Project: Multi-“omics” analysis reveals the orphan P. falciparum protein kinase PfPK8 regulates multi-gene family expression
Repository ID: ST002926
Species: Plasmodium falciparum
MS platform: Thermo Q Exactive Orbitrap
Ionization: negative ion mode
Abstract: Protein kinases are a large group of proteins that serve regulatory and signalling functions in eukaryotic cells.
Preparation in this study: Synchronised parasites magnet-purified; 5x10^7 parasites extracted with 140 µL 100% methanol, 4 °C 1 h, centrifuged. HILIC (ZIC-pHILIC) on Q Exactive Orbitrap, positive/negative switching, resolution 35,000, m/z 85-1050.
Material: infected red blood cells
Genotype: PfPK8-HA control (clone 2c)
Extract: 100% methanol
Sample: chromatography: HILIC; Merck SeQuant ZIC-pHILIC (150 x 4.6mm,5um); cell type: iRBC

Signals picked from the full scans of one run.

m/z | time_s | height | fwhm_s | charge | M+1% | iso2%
109.004 | 31 | 1.2e6 | 21 | - | - | -
109.004 | 67 | 1.2e6 | 27 | - | - | -
109.004 | 82 | 1.3e6 | 8 | - | - | -
109.004 | 86 | 1.2e6 | 10 | - | - | -
109.004 | 96 | 1.2e6 | 4 | - | - | -
109.004 | 111 | 1.3e6 | 21 | - | - | -
109.004 | 121 | 1.4e6 | 8 | - | - | -
109.004 | 175 | 1.4e6 | 69 | - | - | -
109.004 | 196 | 1.3e6 | 10 | - | - | -
109.004 | 215 | 1.5e6 | 40 | - | - | -
757.501 | 218 | 6.3e5 | 15 | - | - | -
747.518 | 219 | 2.2e7 | 15 | 1 | 46 | 11
773.533 | 219 | 1.9e7 | 15 | 1 | 45 | -
771.518 | 219 | 1.2e7 | 13 | 1 | 48 | -
745.503 | 219 | 1.0e7 | 13 | 1 | 42 | -
769.502 | 219 | 8.0e6 | 13 | 1 | 47 | -
743.487 | 219 | 4.4e6 | 13 | 1 | 46 | -
795.518 | 219 | 3.4e6 | 13 | 1 | 53 | -
797.532 | 219 | 2.4e6 | 13 | 1 | 43 | 26
767.487 | 219 | 2.4e6 | 13 | 1 | 50 | -
719.487 | 219 | 1.5e6 | 15 | 1 | 44 | 20
759.516 | 219 | 1.5e6 | 17 | - | - | -
733.503 | 219 | 1.3e6 | 13 | 1 | 43 | 12
821.533 | 219 | 1.1e6 | 13 | 1 | 49 | -
793.502 | 219 | 1.1e6 | 14 | 1 | 54 | -
85.950 | 219 | 8.6e5 | 15 | - | - | -
823.548 | 219 | 8.0e5 | 12 | 1 | 59 | 29
85.727 | 219 | 5.9e5 | 13 | - | - | -
832.511 | 222 | 5.0e5 | 16 | - | - | -
460.297 | 222 | 4.6e5 | 11 | 2 | 53 | -
403.753 | 223 | 9.0e5 | 12 | 2 | 37 | -
1011.762 | 223 | 5.1e5 | 19 | - | - | -
404.761 | 223 | 2.0e6 | 15 | - | - | -
784.514 | 224 | 4.7e6 | 14 | 1 | 48 | -
834.528 | 224 | 2.9e6 | 15 | - | - | -
321.210 | 224 | 1.5e6 | 12 | 1 | 18 | -
838.556 | 224 | 9.6e5 | 17 | - | - | -
417.768 | 224 | 8.6e5 | 15 | 2 | 43 | -
379.753 | 224 | 7.7e5 | 13 | - | - | -
806.497 | 224 | 5.7e5 | 14 | - | - | -
